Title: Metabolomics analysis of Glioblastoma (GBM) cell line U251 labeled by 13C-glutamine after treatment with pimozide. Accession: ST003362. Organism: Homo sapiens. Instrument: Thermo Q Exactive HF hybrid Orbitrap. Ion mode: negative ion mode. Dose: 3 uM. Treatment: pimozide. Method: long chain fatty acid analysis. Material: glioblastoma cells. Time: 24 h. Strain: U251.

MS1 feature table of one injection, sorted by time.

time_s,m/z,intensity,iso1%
668,633.035,1.2e5,-
668,662.366,1.7e5,32
668,565.355,1.2e5,-
668,389.178,8.8e4,-
668,212.654,1.1e5,-
668,611.377,9.1e4,-
669,570.361,1.7e5,-
669,579.222,1.4e5,-
669,584.299,9.9e4,-
669,609.307,3.9e5,31
669,560.298,1.8e5,-
669,790.473,1.3e5,36
669,293.212,1.2e5,-
669,339.008,1.1e5,-
669,529.277,1.4e5,-
670,481.301,3.9e5,-
670,669.017,1.1e5,-
670,464.316,1.1e5,-
670,701.026,1.0e5,-
670,300.992,8.8e4,-
670,528.270,3.9e5,-
670,527.297,2.7e5,-
670,569.021,9.5e4,-
670,619.290,4.5e5,42
670,510.283,3.0e5,-
670,601.029,9.7e4,-
671,703.310,3.1e5,36
671,466.294,2.6e5,17
671,607.198,2.1e5,-
671,511.287,1.9e5,-
671,637.300,1.4e5,-
671,583.199,1.1e5,-
671,497.167,1.0e5,-
671,689.293,2.1e5,39
671,284.999,1.1e5,-
671,551.384,3.6e5,28
671,537.368,4.1e5,-
671,235.002,9.5e4,-
671,636.391,9.9e4,-
672,480.269,2.9e5,-
672,552.272,2.2e5,21
672,649.353,1.3e5,-
672,386.237,1.7e5,22
672,372.276,1.3e5,-
672,556.318,2.1e5,-
672,634.334,1.6e5,-
672,534.283,1.2e5,-
672,610.374,2.9e5,37
672,487.287,1.3e5,-
672,386.291,1.1e5,-
673,638.277,6.2e5,42
673,662.365,1.6e5,-
673,584.376,1.0e5,-
673,212.654,1.0e5,-
673,223.170,2.6e5,-
673,614.348,2.5e5,-
673,628.364,2.0e5,-
673,585.302,1.9e5,-
673,615.315,1.5e5,-
673,283.228,1.2e5,-
673,583.374,4.1e5,-
673,569.360,6.5e5,22
673,211.171,1.4e5,-
673,267.196,1.2e5,-
673,512.335,5.0e5,31
673,291.058,1.1e5,-
674,683.036,8.9e4,-
674,633.306,2.0e5,-
674,733.029,1.1e5,-
674,715.038,1.2e5,-
674,485.368,1.3e5,-
674,557.278,1.3e5,-
675,470.349,5.8e5,28
675,622.212,1.6e5,-
675,212.659,1.0e5,-
675,365.119,9.5e4,-
675,281.248,4.6e5,25
675,248.080,3.7e5,-
675,247.170,9.4e4,-
675,632.206,8.8e4,-
675,484.365,4.0e5,-
675,285.243,1.5e5,-
675,424.343,1.2e5,-
675,466.295,1.0e5,-
675,404.150,3.3e5,27
675,327.254,2.5e5,-
675,631.197,2.1e5,-
675,655.200,1.4e5,-
675,398.292,9.5e4,-
675,497.165,1.1e5,-
675,328.184,1.0e5,-
675,349.012,8.7e4,-
676,701.028,9.7e4,-
676,622.368,1.1e5,-
676,407.230,1.8e5,-
676,616.410,1.6e5,-
676,651.026,9.7e4,-
676,389.177,6.1e5,28
676,248.582,1.2e5,-
676,586.306,9.8e4,-
677,485.215,1.9e5,-
677,675.477,1.1e5,-
677,495.272,4.9e5,-
677,321.220,2.2e5,-
677,386.236,1.3e5,-
677,295.228,1.8e5,-
677,345.177,2.6e5,-
677,555.289,3.9e5,-
677,601.314,1.6e5,-
677,585.303,3.6e5,-
677,298.247,3.0e5,-
677,606.369,1.0e5,-
678,530.318,2.9e5,19
678,534.289,1.2e5,-
678,689.713,1.1e5,-
678,395.291,1.6e5,-
678,595.291,5.0e5,49
678,679.310,4.8e5,34
678,665.293,3.6e5,33
678,533.290,3.0e5,-
678,355.197,2.2e5,-
678,613.299,1.9e5,-
678,425.110,1.2e5,-
678,450.298,1.8e5,-
678,478.265,1.1e5,-
679,319.228,1.8e5,-
679,257.212,2.8e5,-
679,695.233,1.5e5,-
679,333.815,1.1e5,-
679,212.656,1.0e5,-
679,281.174,1.1e5,-
679,400.307,3.2e5,27
679,443.316,2.6e5,32
679,720.521,8.8e4,-
679,386.292,4.7e5,26
679,699.238,3.8e5,25
679,505.353,3.3e5,-
679,642.341,2.2e5,-
679,399.349,1.5e5,-
679,577.189,2.7e5,39
679,328.099,2.1e5,-
679,247.001,1.1e5,-
680,538.278,1.2e5,-
680,201.177,3.7e5,-
680,656.360,1.7e5,-
680,491.337,1.4e5,-
680,645.510,1.0e5,-
680,267.158,9.8e4,-
680,299.096,9.4e4,-
680,643.349,9.1e4,-
680,506.358,1.1e5,-
680,478.265,1.0e5,-
680,301.693,1.0e5,-
680,299.014,8.8e4,-
680,216.854,2.3e5,-
680,701.427,1.2e5,-
681,322.124,2.8e5,17
681,211.171,9.8e4,-
681,225.186,9.0e4,-
681,480.271,8.9e4,-
681,618.371,1.1e5,-
681,631.384,3.7e5,-
681,617.365,5.0e5,-
681,474.263,4.5e5,-
681,457.331,1.3e5,-
681,436.253,9.9e4,-
681,460.550,9.4e4,-
682,574.188,1.2e5,-
682,545.268,4.4e5,-
682,607.200,1.3e5,-
682,635.220,1.2e5,-
682,504.308,1.1e5,-
682,632.385,9.3e4,-
682,477.262,7.0e5,-
682,313.238,3.7e5,-
682,475.267,1.4e5,-
682,505.011,9.2e4,-
682,648.391,9.6e4,-
682,520.269,1.1e5,-
682,405.017,1.0e5,-
683,509.332,1.4e5,-
683,354.265,8.9e4,-
683,534.282,8.6e4,-
683,294.244,1.5e5,-
683,494.290,9.9e4,-
683,435.251,1.9e5,-
683,502.294,1.4e5,-
683,443.386,8.7e4,-
683,538.331,3.7e5,23
683,429.369,1.7e5,-
683,534.329,1.3e5,-
683,662.406,1.2e5,-
683,623.212,4.7e5,40
683,612.387,2.3e5,34
683,638.226,1.5e5,-
683,340.249,1.5e5,-
683,293.212,2.5e5,25
683,311.223,1.0e5,-
683,599.369,8.9e4,-
683,739.413,1.8e5,-
683,609.259,1.4e5,-
684,557.290,1.1e5,-
684,397.223,4.6e5,27
684,383.207,3.8e5,27
684,267.197,2.1e5,-
684,725.401,1.3e5,-
684,491.325,9.1e4,-
684,464.315,1.8e5,-
684,248.166,9.4e4,-
685,581.365,6.9e5,24
685,609.306,2.2e5,-
685,410.236,1.8e5,-
685,592.361,2.9e5,32
685,606.376,2.0e5,36
685,530.288,1.4e5,-
685,506.326,1.3e5,-
685,528.271,2.2e5,-
685,563.345,1.3e5,48
685,638.278,1.0e5,-
685,283.228,1.6e5,-
686,626.276,2.0e5,37
686,493.256,1.7e5,-
686,342.265,1.9e5,-
686,556.353,2.3e5,-
686,356.280,1.3e5,-
686,636.351,8.8e4,-
686,516.310,1.9e5,35
687,618.343,1.0e5,-
687,570.368,1.1e5,-
687,388.156,9.8e4,-
687,687.351,2.1e5,48
687,386.177,2.0e5,17
687,379.147,1.3e5,20
687,180.420,1.2e5,-
687,404.150,1.5e5,-
687,433.204,1.3e5,26
688,319.228,1.2e5,-
688,383.292,4.3e5,24
688,328.231,3.4e5,-
688,434.237,2.9e5,-
688,418.355,1.1e5,-
688,227.144,8.8e4,-
688,483.217,8.8e4,-
688,466.346,1.7e5,-
688,391.306,1.6e5,13
688,377.292,1.3e5,-
688,592.266,1.1e5,-
689,465.344,6.4e5,-
689,728.438,1.2e5,-
689,405.322,8.9e4,-
689,567.348,2.7e5,-
689,255.197,1.8e5,10
689,604.362,1.1e5,-
690,504.309,4.3e5,31
690,360.276,9.1e4,-
690,620.357,1.1e5,-
690,549.367,2.0e5,37
690,492.346,1.9e5,-
691,634.374,1.7e5,-
691,531.272,6.4e5,32
691,554.381,2.7e5,-
691,264.160,1.3e5,-
691,610.313,1.2e5,-
691,628.238,1.3e5,-
691,596.300,2.1e5,-
691,492.309,1.1e5,-
692,293.179,4.9e5,-
692,650.406,2.1e5,-
692,191.181,1.0e5,-
692,389.190,2.1e5,-
692,419.053,1.8e5,45
692,267.008,9.3e4,-
692,373.046,1.7e5,-
692,351.181,9.4e4,-
693,636.389,2.0e5,37
693,672.226,1.4e5,50
693,402.268,1.1e5,-
693,637.301,1.0e5,-
693,386.237,9.8e4,-
693,703.310,4.4e5,32
693,592.363,4.1e5,-
693,606.379,3.2e5,-
693,547.287,2.7e5,-
693,534.289,1.2e5,-
693,354.266,1.0e5,-
693,371.280,8.9e4,-
693,594.283,2.1e5,-
694,533.288,3.2e5,-
694,402.135,1.1e5,24
694,257.176,1.7e5,-
694,386.140,1.6e5,-
694,607.381,1.1e5,-
694,540.367,2.6e5,31
694,583.199,2.3e5,36
694,593.367,1.5e5,-
694,342.265,9.9e4,-
694,664.422,9.7e4,-
695,698.367,9.3e4,-
695,594.377,3.3e5,33
695,619.291,2.6e5,50
695,613.364,1.4e5,-
695,688.296,1.1e5,-
695,237.186,1.4e5,-
695,491.337,9.3e4,-
695,505.353,1.4e5,-
695,383.291,9.1e4,-
695,389.176,2.0e5,33
695,690.297,1.2e5,-
695,712.423,9.8e4,-
696,349.124,2.0e5,30
696,544.305,1.1e5,-
696,345.177,9.4e4,-
696,562.225,2.1e5,38
696,530.284,1.8e5,-
696,371.246,1.4e5,-
696,505.111,1.2e5,42
697,385.260,1.5e5,-
697,747.247,2.2e5,-
697,309.244,9.2e4,-
697,772.508,1.4e5,57
697,689.294,3.3e5,-
698,293.212,1.4e5,-
698,748.251,1.1e5,46
698,227.144,2.4e5,16
698,211.171,2.0e5,19
698,274.145,3.1e5,-
698,566.347,1.5e5,-
699,366.265,1.6e5,-
699,311.223,1.3e5,-
699,662.407,1.1e5,-
699,547.351,8.6e4,-
699,305.176,1.2e5,-
699,411.360,3.7e5,32
700,650.327,1.3e5,-
700,554.288,6.5e5,29
700,715.309,9.9e4,-
700,326.270,4.9e5,23
700,444.206,8.6e4,-
700,389.266,2.2e5,28
701,387.295,3.1e5,-
701,516.310,2.4e5,37
701,369.277,1.5e5,14
701,534.330,1.2e5,-
701,569.171,1.1e5,19
701,729.326,1.3e5,-
701,609.260,1.6e5,37
701,608.387,1.2e5,-
701,664.293,9.4e4,58
701,227.129,1.7e5,-
701,337.184,1.1e5,-
702,313.239,5.0e5,21
702,255.124,1.4e5,-
702,611.406,9.7e4,46
702,310.239,1.7e5,23
702,652.384,1.5e5,-
702,566.389,1.3e5,-
702,353.217,1.2e5,-
702,552.367,3.8e5,-
703,642.344,1.0e5,47
703,418.318,1.1e5,-
703,538.351,3.0e5,33
703,708.452,1.0e5,40
703,728.438,2.0e5,38
703,283.228,1.6e5,-
703,742.452,1.4e5,40
703,553.371,1.2e5,-
703,305.216,1.1e5,-
703,297.187,1.4e5,-
703,295.228,5.5e5,-
703,227.144,1.7e5,-
704,533.289,4.2e5,31
704,605.366,1.1e5,-
704,337.152,1.0e5,-
704,626.405,3.2e5,33
704,640.421,2.4e5,33
704,618.379,2.3e5,38
704,604.362,3.3e5,-
704,297.244,3.7e5,-
704,631.408,1.1e5,-
704,405.322,1.0e5,-
704,532.265,1.1e5,-
705,442.256,2.1e5,-
705,587.366,2.1e5,-
705,512.290,1.5e5,-
705,393.105,3.2e5,31
705,339.219,9.9e4,-
705,608.356,4.9e5,46
705,375.183,2.3e5,-
705,234.976,2.0e5,-
705,400.307,5.6e5,27
705,634.473,1.9e5,38
705,666.399,1.4e5,-
705,220.961,9.4e4,-
705,556.327,9.3e4,-
705,526.305,1.2e5,-
705,540.322,1.0e5,32
706,361.167,3.6e5,-
706,187.098,1.0e5,-
706,554.384,3.2e5,31
706,274.145,2.3e5,-
